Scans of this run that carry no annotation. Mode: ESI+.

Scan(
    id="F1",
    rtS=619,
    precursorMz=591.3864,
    mz=[591.3854,211.0596,177.0897,589.4254,419.2402,479.2641,310.3081,213.0774,327.3333,193.1215,193.0479,178.0925,267.1267,588.4289,309.2079,121.0668,281.1745,531.3657,418.2310,480.2649,137.0620,307.1106],
    intensity=[1.000,0.383,0.280,0.274,0.203,0.186,0.173,0.156,0.148,0.136,0.126,0.120,0.116,0.116,0.114,0.113,0.110,0.110,0.108,0.108,0.107,0.106]
)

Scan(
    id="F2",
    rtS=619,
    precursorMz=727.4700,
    mz=[685.4366,686.4382,87.0461,687.4528,229.1459,201.2343,291.2138,258.8918,190.9181,203.1320,145.0895,724.4086,178.1196,169.8063,242.2794,244.1592,341.3084,483.3223,483.3660,455.3536,709.5001,287.6837],
    intensity=[1.000,0.937,0.177,0.173,0.164,0.149,0.143,0.133,0.110,0.107,0.101,0.101,0.100,0.095,0.095,0.092,0.092,0.092,0.092,0.091,0.091,0.089]
)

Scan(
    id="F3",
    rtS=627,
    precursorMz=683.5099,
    mz=[308.1512,306.1306,309.1563,683.5009,520.3720,234.1494,574.3322,519.3704,358.2165,626.4294,290.1399,175.1423,262.1427,551.3220,364.2156,245.1355,272.1236,350.1655,123.0799,288.1216,361.2248,221.0052],
    intensity=[1.000,0.873,0.603,0.567,0.448,0.440,0.440,0.389,0.385,0.361,0.345,0.317,0.317,0.313,0.290,0.278,0.270,0.270,0.266,0.266,0.266,0.262]
)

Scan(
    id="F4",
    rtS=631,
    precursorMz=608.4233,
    mz=[608.4232,606.4155,605.4179,495.2898,221.0414,546.3875,438.9735,433.2598,605.3959,240.0698,239.0647,213.1356,551.2604,149.0607,208.0614,250.1935,304.1598,117.1371,193.0814,280.1964,311.1365,443.3784],
    intensity=[1.000,0.583,0.545,0.430,0.364,0.339,0.323,0.314,0.314,0.306,0.302,0.285,0.277,0.273,0.273,0.273,0.273,0.269,0.260,0.260,0.256,0.252]
)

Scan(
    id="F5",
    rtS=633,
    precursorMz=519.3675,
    mz=[519.3661,407.2406,517.3328,409.2458,250.1439,516.3647,190.9004,517.3871,184.8806,290.8207,217.1625,474.4661,149.0960,399.2427,271.1639,408.2564,516.3942,205.0821,251.0439,271.1901,386.9817,303.1353],
    intensity=[1.000,0.466,0.287,0.261,0.252,0.186,0.162,0.158,0.155,0.139,0.134,0.134,0.132,0.132,0.129,0.129,0.129,0.127,0.125,0.125,0.125,0.122]
)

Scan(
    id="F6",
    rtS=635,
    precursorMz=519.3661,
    mz=[519.3622,407.2429,517.3400,408.2406,517.3725,295.1135,184.9760,148.9554,349.2580,270.9309,137.1301,183.0574,82.9467,98.9163,344.2313,517.4313,176.0693,104.9872,459.3673,270.3227,197.1185,255.0783],
    intensity=[1.000,0.390,0.173,0.171,0.111,0.100,0.092,0.089,0.088,0.086,0.085,0.085,0.084,0.084,0.084,0.084,0.080,0.078,0.078,0.077,0.073,0.073]
)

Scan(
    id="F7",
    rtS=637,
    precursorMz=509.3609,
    mz=[509.3586,397.2365,147.1123,123.1237,149.1033,399.1700,469.3475,283.2625,243.1968,193.0951,170.9658,475.2530,237.0853,242.8466,208.8851,256.2541,107.9715,274.8087,381.7854,156.8721,336.7884,416.3127],
    intensity=[1.000,0.213,0.154,0.152,0.146,0.139,0.137,0.133,0.127,0.125,0.123,0.119,0.115,0.115,0.111,0.111,0.109,0.109,0.109,0.107,0.107,0.104]
)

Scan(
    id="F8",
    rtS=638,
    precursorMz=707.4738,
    mz=[707.4717,705.4688,607.3951,345.1831,157.1252,646.4609,663.4312,316.1141,552.3388,371.2301,157.1073,542.2938,448.8237,551.3272,492.3217,295.1424,494.3737,145.1131,382.2128,156.1013,647.4666,169.0478],
    intensity=[1.000,0.276,0.259,0.246,0.244,0.224,0.220,0.197,0.192,0.173,0.162,0.162,0.158,0.154,0.150,0.145,0.145,0.132,0.132,0.130,0.128,0.122]
)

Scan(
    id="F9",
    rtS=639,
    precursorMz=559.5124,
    mz=[559.5120,557.4319,457.2807,423.3172,109.0792,313.2149,353.2021,440.3354,321.9291,409.1839,525.3503,285.8574,413.9829,499.1810,237.1001,534.2128,123.0419,167.0684,419.2291,80.9491,156.9864,107.9651],
    intensity=[1.000,0.177,0.158,0.147,0.136,0.136,0.129,0.125,0.123,0.123,0.120,0.118,0.118,0.118,0.116,0.116,0.114,0.114,0.114,0.109,0.109,0.107]
)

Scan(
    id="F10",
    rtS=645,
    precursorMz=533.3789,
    mz=[282.2779,281.2923,533.3726,336.8074,531.4515,149.1028,525.3408,421.2638,199.1099,489.7981,247.0958,312.1390,485.3017,283.2885,284.1992,508.3312,311.1319,158.9625,291.2259,353.1719,377.2766,475.2646],
    intensity=[1.000,0.386,0.252,0.201,0.201,0.194,0.180,0.164,0.162,0.159,0.157,0.155,0.152,0.136,0.134,0.129,0.127,0.120,0.120,0.120,0.120,0.120]
)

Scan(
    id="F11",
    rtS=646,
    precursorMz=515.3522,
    mz=[515.3468,513.4201,256.2597,426.7840,142.9466,283.2674,292.2785,307.8029,291.0055,357.0640,318.8137,285.1820,363.7814,512.3864,289.1062,315.1772,345.0049,357.1391,364.7944,379.7672,397.1815,477.1950],
    intensity=[1.000,0.333,0.183,0.178,0.163,0.146,0.127,0.127,0.119,0.119,0.117,0.108,0.108,0.108,0.106,0.102,0.102,0.102,0.102,0.102,0.100,0.100]
)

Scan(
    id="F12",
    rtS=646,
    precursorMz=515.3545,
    mz=[515.3566,513.4003,317.2101,193.1666,184.8969,283.2621,163.0691,137.0576,144.9334,471.4161,471.0925,513.5047,513.0261,214.9965,327.2331,363.7837,389.3179,233.1074,426.7741,469.2993,512.3105,368.7274],
    intensity=[1.000,0.258,0.247,0.214,0.211,0.211,0.178,0.169,0.169,0.167,0.158,0.156,0.153,0.150,0.147,0.142,0.142,0.139,0.139,0.139,0.136,0.133]
)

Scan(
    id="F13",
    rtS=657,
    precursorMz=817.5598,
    mz=[814.5381,817.5536,815.0327,815.5437,756.5246,293.1736,362.1635,815.6204,283.1209,321.2731,200.1211,261.1691,279.1219,303.1363,477.3126,207.1318,311.1146,653.5255,757.5385,381.1765,786.4924,249.1344],
    intensity=[1.000,0.835,0.777,0.366,0.211,0.201,0.183,0.157,0.155,0.143,0.136,0.130,0.129,0.122,0.119,0.116,0.108,0.107,0.107,0.105,0.102,0.101]
)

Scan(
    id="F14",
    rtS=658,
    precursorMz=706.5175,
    mz=[706.5173,663.4549,703.5253,702.5065,551.3215,594.4007,181.0838,664.4523,184.8914,124.0914,111.0771,645.4655,418.2486,343.2259,128.0339,179.1018,436.2682,703.4157,704.5814,461.2466,265.2668,273.1431],
    intensity=[1.000,0.351,0.222,0.219,0.195,0.195,0.177,0.177,0.172,0.158,0.156,0.156,0.145,0.143,0.140,0.140,0.138,0.138,0.138,0.136,0.131,0.129]
)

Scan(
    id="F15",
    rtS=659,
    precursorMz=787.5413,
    mz=[787.5381,124.0841,785.5212,785.9914,587.5466,361.2744,647.4950,643.4751,164.0083,722.5533,133.1047,443.1390,485.1797,496.3606,727.5166,203.1231,358.2638,107.1179,505.2442,741.4548,443.1934,783.5968],
    intensity=[1.000,0.249,0.214,0.210,0.201,0.190,0.180,0.162,0.156,0.156,0.154,0.143,0.143,0.143,0.143,0.141,0.134,0.132,0.132,0.130,0.128,0.128]
)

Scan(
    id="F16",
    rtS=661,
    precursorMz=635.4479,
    mz=[635.4477,633.4312,523.3254,524.3250,521.3068,521.3775,522.3081,579.4039,580.3768,577.3735,242.2932,482.5244,207.0989,411.1950,548.1279,286.3184,253.0975,510.5689,286.9848,500.2838,115.0743,251.0398],
    intensity=[1.000,0.313,0.168,0.060,0.059,0.054,0.049,0.047,0.037,0.037,0.032,0.032,0.031,0.031,0.031,0.030,0.028,0.027,0.027,0.027,0.026,0.026]
)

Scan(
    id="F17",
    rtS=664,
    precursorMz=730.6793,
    mz=[730.6782,728.6591,727.6258,237.1250,727.8718,686.5845,565.1136,618.5436,447.3929,279.1478,163.1249,118.1240,264.3250,273.2718,389.2379,89.0777,614.4851,206.9467,99.1018,160.1450,262.3044,217.0918],
    intensity=[1.000,0.226,0.198,0.136,0.135,0.130,0.123,0.123,0.117,0.107,0.103,0.097,0.097,0.096,0.096,0.090,0.090,0.089,0.087,0.087,0.087,0.086]
)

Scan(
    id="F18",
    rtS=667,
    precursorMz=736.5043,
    mz=[734.5037,736.5040,733.4861,239.0917,733.9906,195.1026,673.4588,257.1051,237.0810,221.0826,365.7340,448.3060,280.0870,714.8250,409.4261,421.1003,121.0350,569.4135,185.0784,426.7977,446.9875,169.0531],
    intensity=[1.000,0.958,0.660,0.594,0.394,0.210,0.205,0.203,0.196,0.186,0.172,0.170,0.163,0.163,0.160,0.160,0.158,0.158,0.153,0.153,0.153,0.151]
)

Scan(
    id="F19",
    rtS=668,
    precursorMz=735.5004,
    mz=[735.5020,733.4847,239.0922,193.0863,157.1214,279.0906,731.5328,221.0816,732.5300,240.0988,675.4738,733.9969,281.1047,237.0771,623.3795,257.0990,237.1316,90.9823,239.1181,391.2827,564.3551,229.1410],
    intensity=[1.000,0.515,0.225,0.146,0.126,0.119,0.114,0.095,0.086,0.082,0.071,0.071,0.069,0.067,0.066,0.063,0.058,0.055,0.055,0.055,0.054,0.054]
)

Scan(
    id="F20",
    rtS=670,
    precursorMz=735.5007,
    mz=[735.5002,733.4835,239.0916,238.0751,731.5162,733.9753,221.0858,732.5477,257.1042,297.0931,219.0646,569.3751,623.3894,148.9966,184.0766,237.0721,486.2060,676.4921,147.0786,477.3157,733.6663,309.9036],
    intensity=[1.000,0.507,0.324,0.127,0.126,0.110,0.105,0.095,0.093,0.091,0.089,0.081,0.080,0.079,0.078,0.072,0.072,0.072,0.071,0.069,0.069,0.068]
)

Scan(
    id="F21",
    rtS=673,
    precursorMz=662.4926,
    mz=[662.4948,550.3719,421.3159,599.5766,200.1213,200.9517,495.2715,336.8755,111.1191,211.0336,175.1338,420.3061,95.0849,268.9316,337.1711,162.0098,372.8884,610.3771,221.0369,516.3591,627.4131,332.2108],
    intensity=[1.000,0.192,0.141,0.119,0.115,0.112,0.112,0.105,0.102,0.102,0.097,0.093,0.091,0.090,0.090,0.088,0.088,0.088,0.087,0.087,0.087,0.085]
)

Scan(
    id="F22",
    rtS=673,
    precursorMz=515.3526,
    mz=[515.3510,411.2723,148.0055,469.3454,435.3444,229.2359,323.1503,160.0398,175.0259,253.0563,275.9860,414.2705,305.1620,423.3094,513.4214,137.0576,255.1222,381.7927,457.2216,125.0834,184.8889,243.8634],
    intensity=[1.000,0.245,0.205,0.200,0.195,0.173,0.173,0.171,0.171,0.168,0.168,0.168,0.163,0.149,0.147,0.141,0.139,0.139,0.136,0.133,0.133,0.133]
)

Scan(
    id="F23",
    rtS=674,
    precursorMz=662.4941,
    mz=[662.4979,550.3719,420.3032,573.3993,288.9512,399.2449,623.0737,152.0668,552.3263,101.0628,339.2183,175.1364,461.9560,551.3719,187.1362,189.0557,321.2377,324.9000,369.9920,252.9645,424.1482,466.2985],
    intensity=[1.000,0.210,0.147,0.083,0.074,0.074,0.073,0.071,0.069,0.067,0.066,0.065,0.064,0.064,0.061,0.061,0.060,0.060,0.059,0.058,0.058,0.058]
)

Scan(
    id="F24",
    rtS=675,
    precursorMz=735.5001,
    mz=[735.4962,239.0937,733.4794,299.1163,731.5276,240.0905,257.0994,258.1578,211.1040,640.4579,63.0763,212.1098,197.1160,733.6014,132.9860,321.0927,421.9948,257.0571,184.9760,483.3004,731.7247,240.0363],
    intensity=[1.000,0.548,0.341,0.228,0.205,0.113,0.112,0.099,0.097,0.092,0.088,0.088,0.086,0.084,0.082,0.082,0.082,0.081,0.079,0.077,0.077,0.076]
)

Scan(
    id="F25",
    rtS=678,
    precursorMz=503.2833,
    mz=[503.2837,457.2780,501.3838,189.0294,242.9529,393.2878,385.1697,414.2808,268.0145,136.0108,258.9223,262.1437,443.3047,320.8192,357.2619,168.0704,347.8377,437.2234,365.1084,400.2367,107.9657,223.1681],
    intensity=[1.000,0.159,0.155,0.121,0.121,0.112,0.107,0.107,0.105,0.104,0.104,0.104,0.102,0.098,0.097,0.092,0.092,0.092,0.090,0.088,0.085,0.085]
)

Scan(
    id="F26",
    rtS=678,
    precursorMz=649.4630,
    mz=[649.4636,647.4462,537.3384,213.0764,535.3182,477.3152,589.4374,195.0639,538.3403,211.0639,425.2120,229.0708,378.2737,536.3181,407.2043,590.4394,214.0814,231.0845,434.3202,462.2976,539.3436,478.3157],
    intensity=[1.000,0.327,0.172,0.122,0.085,0.072,0.062,0.059,0.057,0.048,0.044,0.040,0.032,0.030,0.030,0.029,0.027,0.024,0.023,0.023,0.023,0.022]
)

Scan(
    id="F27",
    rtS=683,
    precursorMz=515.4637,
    mz=[515.4633,216.9709,184.9338,336.8719,403.3807,512.6083,513.5245,283.3195,473.5481,95.1110,453.8099,349.1831,371.2002,215.1183,474.5350,233.1262,252.9332,243.9776,102.1123,175.9298,333.3879,334.2124],
    intensity=[1.000,0.155,0.151,0.143,0.143,0.143,0.139,0.126,0.125,0.122,0.122,0.120,0.118,0.114,0.114,0.110,0.110,0.108,0.106,0.104,0.104,0.104]
)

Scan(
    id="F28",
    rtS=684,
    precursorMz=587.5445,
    mz=[587.5429,255.2198,275.1238,110.0735,260.9487,198.9890,288.9469,421.2281,176.0657,108.0185,504.3137,292.9921,315.1908,419.0042,528.4106,246.0840,300.8047,359.1286,584.4673,158.9597,234.1763,327.0667],
    intensity=[1.000,0.166,0.151,0.147,0.144,0.142,0.139,0.139,0.137,0.135,0.130,0.127,0.127,0.125,0.118,0.115,0.115,0.115,0.113,0.111,0.108,0.106]
)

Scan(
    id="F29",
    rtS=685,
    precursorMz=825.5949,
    mz=[825.5905,477.3151,389.2007,478.3307,823.5339,352.1675,332.1499,822.5852,486.4401,487.3441,661.4619,243.1026,249.0397,365.2723,437.2778,166.0982,362.2204,195.0993,317.2154,371.2098,390.2016,409.1748],
    intensity=[1.000,0.340,0.302,0.280,0.277,0.269,0.242,0.217,0.196,0.185,0.182,0.179,0.179,0.179,0.179,0.174,0.174,0.171,0.171,0.171,0.171,0.171]
)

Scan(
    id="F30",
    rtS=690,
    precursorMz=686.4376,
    mz=[686.4359,684.4398,683.4528,352.9007,157.1239,341.2064,552.3161,206.1563,216.9251,268.1212,513.3591,117.0932,434.0482,268.9608,352.1766,137.1092,228.9235,418.2481,226.9488,518.8069,625.3251,379.2305],
    intensity=[1.000,0.388,0.332,0.302,0.272,0.262,0.239,0.226,0.226,0.219,0.213,0.209,0.209,0.203,0.203,0.199,0.199,0.199,0.196,0.196,0.196,0.193]
)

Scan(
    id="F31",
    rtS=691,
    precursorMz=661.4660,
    mz=[661.4648,658.5057,549.3415,659.5046,419.2021,495.2652,123.0491,239.2334,171.0620,231.0946,342.8835,550.3406,225.1769,140.9769,226.9522,478.3189,297.2106,298.2338,445.1184,526.7801,659.7333,134.0289],
    intensity=[1.000,0.538,0.359,0.341,0.178,0.178,0.167,0.165,0.162,0.151,0.151,0.151,0.146,0.144,0.144,0.142,0.137,0.137,0.133,0.133,0.133,0.130]
)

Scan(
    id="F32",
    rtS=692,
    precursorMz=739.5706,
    mz=[308.1464,575.4288,736.4566,251.0938,309.1538,737.5351,158.9635,290.1393,262.1506,735.4973,325.1452,298.1582,631.4005,682.5226,157.1058,558.9240,418.2753,699.4635,564.3887,357.1563,229.1461,326.1668],
    intensity=[1.000,0.434,0.391,0.278,0.236,0.236,0.234,0.234,0.229,0.211,0.206,0.201,0.201,0.201,0.198,0.188,0.182,0.180,0.177,0.175,0.170,0.170]
)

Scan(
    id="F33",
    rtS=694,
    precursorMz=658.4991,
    mz=[658.4999,656.4836,546.3740,544.3577,225.0771,656.5913,433.2365,545.3683,432.2321,207.0565,320.1052,550.3420,601.4316,549.3430,547.3740,656.3763,434.2469,239.9059,414.2174,417.3424,655.6461,119.0506],
    intensity=[1.000,0.625,0.164,0.126,0.068,0.055,0.050,0.046,0.040,0.038,0.038,0.032,0.031,0.031,0.029,0.029,0.028,0.028,0.028,0.027,0.027,0.027]
)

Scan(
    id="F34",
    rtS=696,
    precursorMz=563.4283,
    mz=[563.4288,560.5159,561.3228,310.3161,282.2794,561.3965,515.3167,107.9653,268.3000,560.3840,95.0889,170.2026,561.5146,406.3309,521.0048,363.2130,268.8212,451.3000,287.1548,309.3224,516.3283,184.8892],
    intensity=[1.000,0.451,0.359,0.284,0.217,0.196,0.188,0.176,0.143,0.141,0.138,0.136,0.129,0.125,0.120,0.118,0.116,0.116,0.114,0.112,0.112,0.109]
)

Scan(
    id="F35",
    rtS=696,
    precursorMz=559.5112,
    mz=[559.5181,557.5023,169.0505,516.3238,218.9204,515.3187,232.9986,110.0365,269.2418,318.8769,226.9482,158.9691,355.2682,339.1822,361.1486,449.2998,107.9633,286.8167,513.3109,269.2907,200.8647,451.3138],
    intensity=[1.000,0.321,0.308,0.289,0.272,0.239,0.223,0.210,0.207,0.207,0.203,0.200,0.200,0.197,0.197,0.197,0.190,0.187,0.187,0.184,0.180,0.180]
)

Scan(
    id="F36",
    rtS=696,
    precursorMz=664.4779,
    mz=[661.4633,662.4678,603.4553,227.0925,664.4780,225.0771,489.3176,549.3372,133.9848,662.5836,601.4470,491.3286,152.9311,199.1105,243.0838,311.2977,602.4529,215.1806,335.2180,661.1926,207.0633,356.7722],
    intensity=[1.000,0.433,0.202,0.148,0.125,0.123,0.121,0.105,0.099,0.099,0.097,0.093,0.091,0.084,0.084,0.077,0.077,0.076,0.076,0.076,0.075,0.075]
)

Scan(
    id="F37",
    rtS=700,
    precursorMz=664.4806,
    mz=[661.4645,664.4835,662.4708,661.5538,661.1793,660.5131,249.2578,661.6182,332.8643,442.7932,154.8103,398.3411,181.9496,148.9919,125.0971,216.9244,471.8668,603.4397,345.7306,209.0837,331.0317,522.1497],
    intensity=[1.000,0.674,0.528,0.259,0.112,0.110,0.097,0.097,0.095,0.088,0.087,0.087,0.086,0.083,0.080,0.080,0.080,0.080,0.079,0.077,0.077,0.077]
)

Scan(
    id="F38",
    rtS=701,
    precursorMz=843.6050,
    mz=[843.6022,783.5726,186.1249,87.0460,301.1718,761.5949,203.1249,784.5953,242.8467,200.1216,736.4847,646.5080,191.0318,304.7876,291.8616,367.1610,321.8443,258.1670,341.1878,733.5530,400.8718,696.4441],
    intensity=[1.000,0.508,0.322,0.308,0.235,0.224,0.219,0.200,0.187,0.179,0.158,0.154,0.151,0.151,0.149,0.147,0.145,0.142,0.142,0.142,0.140,0.140]
)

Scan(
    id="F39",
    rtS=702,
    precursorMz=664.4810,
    mz=[664.4849,661.4636,662.4701,227.0934,660.5220,495.2617,662.4149,216.9220,551.3535,506.3869,140.8467,187.1422,550.3248,174.0493,437.2168,655.4852,437.2675,488.3032,243.0915,369.9162,99.0547,363.1194],
    intensity=[1.000,0.960,0.773,0.369,0.290,0.277,0.274,0.267,0.258,0.224,0.187,0.182,0.177,0.174,0.174,0.174,0.171,0.171,0.169,0.169,0.166,0.166]
)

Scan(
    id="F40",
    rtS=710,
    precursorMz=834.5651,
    mz=[766.5796,767.5859,355.0690,768.5757,285.0116,115.0743,374.2373,182.0190,239.1127,310.1272,716.6486,428.8203,218.9188,831.5844,371.1558,487.2185,660.9417,767.9132,709.0750,346.1698,789.4794,401.0347],
    intensity=[1.000,0.405,0.272,0.116,0.088,0.080,0.079,0.076,0.076,0.074,0.074,0.071,0.070,0.070,0.068,0.068,0.068,0.067,0.065,0.064,0.064,0.063]
)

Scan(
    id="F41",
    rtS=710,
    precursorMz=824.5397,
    mz=[766.5751,767.5808,766.6719,345.2201,768.5904,394.8013,200.1299,354.9758,563.2493,768.6676,455.6549,355.1968,190.9904,755.9784,285.2667,822.5127,698.5541,365.2169,767.6704,821.0273,101.0769,268.1305],
    intensity=[1.000,0.375,0.181,0.114,0.109,0.105,0.101,0.082,0.079,0.079,0.076,0.075,0.073,0.073,0.071,0.071,0.070,0.068,0.066,0.065,0.064,0.064]
)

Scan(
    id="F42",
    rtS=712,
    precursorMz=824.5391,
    mz=[766.5831,767.5856,768.6038,351.2183,257.0790,766.7735,821.4210,320.1917,769.5869,820.6464,240.0575,375.2420,616.4880,621.3096,316.2026,80.9493,175.1380,519.3727,300.8304,361.2128,477.3217,820.6006],
    intensity=[1.000,0.388,0.202,0.146,0.142,0.136,0.136,0.130,0.123,0.123,0.121,0.121,0.121,0.121,0.119,0.117,0.117,0.117,0.110,0.110,0.110,0.110]
)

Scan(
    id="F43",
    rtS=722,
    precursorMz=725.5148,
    mz=[725.5170,510.5756,200.1157,286.2409,500.3147,378.2742,264.2838,326.2488,497.3136,688.4556,419.2417,185.1350,264.2579,285.2531,309.1268,481.3912,721.4786,186.1018,238.1146,683.4056,665.4564,722.5137],
    intensity=[1.000,0.177,0.150,0.124,0.124,0.122,0.117,0.117,0.117,0.115,0.112,0.107,0.107,0.107,0.107,0.107,0.107,0.103,0.103,0.100,0.098,0.098]
)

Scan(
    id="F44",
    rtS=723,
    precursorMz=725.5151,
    mz=[725.5167,469.2735,497.3002,685.4331,265.0951,469.8847,235.1359,309.1401,691.8489,668.2015,470.2723,550.4888,311.2652,127.0427,264.2625,447.1059,251.0330,232.9160,382.2195,418.3826,657.5001,520.4543],
    intensity=[1.000,0.161,0.120,0.112,0.083,0.082,0.078,0.078,0.078,0.076,0.074,0.071,0.070,0.067,0.067,0.067,0.066,0.064,0.064,0.064,0.064,0.063]
)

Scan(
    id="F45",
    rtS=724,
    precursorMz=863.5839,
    mz=[863.5798,725.5275,214.1730,860.5981,450.2065,137.0603,861.5605,533.3097,861.6136,412.2065,551.4940,312.1479,461.3762,247.0999,87.0423,305.1696,859.1972,504.3567,719.5153,267.1325,801.5458,367.1688],
    intensity=[1.000,0.206,0.199,0.197,0.181,0.160,0.151,0.137,0.135,0.130,0.130,0.126,0.126,0.124,0.119,0.119,0.112,0.110,0.110,0.108,0.108,0.098]
)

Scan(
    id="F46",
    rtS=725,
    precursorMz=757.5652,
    mz=[757.5649,645.4399,400.2394,404.2941,754.5316,451.0378,104.1091,195.1059,200.1161,660.3600,703.3759,755.2908,215.1574,322.2725,436.4285,384.2639,265.2838,562.3822,301.1064,326.8313,689.4535,287.9964],
    intensity=[1.000,0.402,0.201,0.198,0.185,0.176,0.171,0.165,0.162,0.162,0.162,0.160,0.154,0.151,0.151,0.149,0.146,0.146,0.143,0.138,0.138,0.135]
)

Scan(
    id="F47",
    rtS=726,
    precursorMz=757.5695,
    mz=[757.5696,645.4387,175.1313,515.3845,478.9566,646.4572,755.5743,683.2763,541.3868,148.9115,537.4717,672.9493,266.3238,430.4479,146.9098,293.1772,689.5050,371.2362,650.4510,203.1346,223.2028,523.4122],
    intensity=[1.000,0.272,0.241,0.181,0.157,0.153,0.146,0.137,0.135,0.133,0.133,0.133,0.130,0.130,0.128,0.128,0.128,0.124,0.124,0.119,0.117,0.117]
)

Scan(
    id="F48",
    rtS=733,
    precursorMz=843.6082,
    mz=[843.6077,203.1276,226.9545,175.1287,388.9696,175.1472,439.1483,95.0889,342.9782,90.9765,601.3992,179.1182,775.4894,464.2881,264.2628,438.9234,816.8636,229.1459,715.9733,783.5925,107.9653,601.3359],
    intensity=[1.000,0.239,0.147,0.139,0.124,0.120,0.120,0.118,0.116,0.115,0.115,0.113,0.111,0.109,0.107,0.105,0.105,0.103,0.101,0.099,0.097,0.097]
)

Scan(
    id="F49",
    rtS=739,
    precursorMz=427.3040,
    mz=[427.2984,371.1719,336.2093,190.9057,212.2401,320.3772,184.8922,203.0289,232.8898,425.3146,199.0267,226.9478,241.0506,425.2106,290.1428,353.1588,324.3363,135.0040,353.1961,302.1805,375.1579,259.1265],
    intensity=[1.000,0.218,0.170,0.160,0.156,0.153,0.151,0.151,0.148,0.148,0.146,0.144,0.141,0.141,0.136,0.136,0.134,0.132,0.127,0.124,0.124,0.122]
)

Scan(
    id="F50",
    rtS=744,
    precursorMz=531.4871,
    mz=[531.4843,158.9628,147.0744,327.2315,158.9963,192.0395,173.9792,276.0966,282.0774,160.0407,465.2716,529.5539,465.1644,473.4108,529.4113,258.9320,489.0347,195.0677,245.0645,289.1624,363.7993,106.9479],
    intensity=[1.000,0.215,0.191,0.188,0.183,0.178,0.170,0.167,0.156,0.154,0.151,0.151,0.149,0.146,0.143,0.138,0.138,0.135,0.135,0.135,0.135,0.133]
)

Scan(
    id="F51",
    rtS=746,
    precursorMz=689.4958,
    mz=[689.4999,577.3782,686.4431,216.9258,578.3779,687.4431,356.9085,282.0570,134.0174,649.2473,426.2571,182.0009,183.2070,292.9706,528.3875,242.9373,87.0443,327.8247,162.0536,427.2837,274.8821,620.4472],
    intensity=[1.000,0.240,0.216,0.191,0.191,0.134,0.129,0.125,0.120,0.120,0.115,0.106,0.106,0.106,0.106,0.104,0.100,0.100,0.098,0.098,0.097,0.097]
)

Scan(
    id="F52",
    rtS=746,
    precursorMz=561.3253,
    mz=[559.5181,561.3276,559.3837,515.3168,559.4679,209.0869,184.8924,162.8643,193.0101,150.9786,82.9469,449.2127,226.9540,299.1790,339.1906,158.9660,473.2459,480.5650,371.1609,218.9152,304.0775,520.9792],
    intensity=[1.000,0.599,0.499,0.357,0.182,0.161,0.142,0.127,0.127,0.123,0.119,0.119,0.117,0.115,0.115,0.111,0.109,0.109,0.106,0.104,0.098,0.098]
)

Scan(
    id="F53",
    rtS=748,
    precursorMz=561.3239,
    mz=[559.3781,559.5142,561.3260,226.9513,515.3569,280.2860,540.4432,330.8536,266.9793,135.0151,195.0916,515.3182,549.8231,80.9509,146.9916,513.3712,250.8822,184.8943,293.0204,410.9958,162.9905,559.4525],
    intensity=[1.000,0.542,0.238,0.156,0.142,0.121,0.114,0.112,0.109,0.104,0.101,0.099,0.099,0.096,0.096,0.096,0.091,0.089,0.085,0.085,0.082,0.082]
)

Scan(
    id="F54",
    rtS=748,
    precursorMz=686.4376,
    mz=[686.4334,348.9936,311.3000,239.0540,262.1198,684.5546,465.2451,657.1904,438.2693,683.4420,175.1259,257.0582,222.0429,240.0972,149.0594,209.0458,221.0399,349.0270,423.9191,226.9529,385.2341,176.0627],
    intensity=[1.000,0.769,0.736,0.686,0.644,0.587,0.570,0.562,0.545,0.545,0.529,0.529,0.521,0.512,0.504,0.504,0.504,0.504,0.479,0.471,0.463,0.454]
)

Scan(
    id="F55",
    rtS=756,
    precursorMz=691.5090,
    mz=[691.5124,689.4921,579.3862,577.3686,226.9550,467.2455,580.4622,421.2493,379.9042,578.3685,191.0302,353.2628,489.3537,581.3847,436.5073,438.2076,216.9260,356.2244,442.0818,198.9451,269.0005,352.9677],
    intensity=[1.000,0.343,0.193,0.096,0.078,0.047,0.042,0.041,0.040,0.040,0.039,0.039,0.038,0.038,0.037,0.037,0.037,0.035,0.035,0.035,0.035,0.034]
)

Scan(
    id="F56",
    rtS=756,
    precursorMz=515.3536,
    mz=[515.3502,256.2639,90.9804,233.0199,262.9126,195.1725,469.3116,252.8733,283.2594,312.9449,107.9706,513.3651,254.8243,429.3107,459.4566,301.1374,513.2975,285.1360,470.2957,234.8959,285.8111,405.9944],
    intensity=[1.000,0.235,0.209,0.168,0.168,0.163,0.163,0.158,0.156,0.156,0.153,0.153,0.143,0.143,0.140,0.138,0.135,0.133,0.133,0.130,0.130,0.130]
)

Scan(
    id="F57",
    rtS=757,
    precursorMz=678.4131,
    mz=[678.4156,675.5399,551.3300,226.9558,607.3937,282.2733,345.1390,448.3061,342.2424,184.8919,322.2474,639.0443,80.9482,612.5164,361.9273,264.8694,162.9958,218.9175,465.1540,676.1198,676.5372,135.0014],
    intensity=[1.000,0.467,0.445,0.351,0.263,0.249,0.249,0.239,0.235,0.231,0.231,0.231,0.225,0.225,0.221,0.217,0.214,0.214,0.214,0.214,0.214,0.210]
)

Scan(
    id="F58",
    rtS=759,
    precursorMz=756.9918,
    mz=[200.1227,87.0437,203.1289,186.1265,754.5408,712.3842,756.9884,578.5662,352.8968,230.1431,691.5156,226.8648,261.9497,229.1400,101.0949,190.8972,345.2314,385.8670,87.0682,97.1077,287.6860,298.9612],
    intensity=[1.000,0.802,0.709,0.632,0.583,0.561,0.555,0.544,0.489,0.472,0.467,0.428,0.401,0.390,0.385,0.379,0.379,0.379,0.352,0.352,0.352,0.352]
)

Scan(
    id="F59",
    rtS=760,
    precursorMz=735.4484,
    mz=[735.4585,226.9500,322.1620,98.9183,356.0371,733.5095,437.1890,254.9737,311.1788,497.3191,223.8867,343.1406,206.8991,653.0046,117.0963,372.9892,302.2079,286.9786,457.2610,460.8727,464.9743,624.4159],
    intensity=[1.000,0.194,0.172,0.165,0.160,0.156,0.153,0.149,0.149,0.144,0.142,0.142,0.140,0.135,0.128,0.126,0.124,0.121,0.121,0.121,0.121,0.121]
)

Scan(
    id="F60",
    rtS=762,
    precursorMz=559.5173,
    mz=[559.5196,216.9245,557.4369,226.9509,158.9693,184.8949,330.8617,353.9735,187.0336,90.9779,194.0191,144.0235,162.0508,557.4855,227.2036,493.1125,87.0406,256.9821,423.7402,371.2408,441.2218,518.9839],
    intensity=[1.000,0.269,0.237,0.185,0.181,0.117,0.117,0.115,0.114,0.112,0.112,0.110,0.110,0.105,0.104,0.104,0.099,0.099,0.099,0.097,0.097,0.097]
)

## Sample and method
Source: Mus musculus
MS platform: maXis
Method: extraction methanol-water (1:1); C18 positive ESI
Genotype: germ free
Extract: methanol-water (1:1)
Health: healthy
Sex: female
Title: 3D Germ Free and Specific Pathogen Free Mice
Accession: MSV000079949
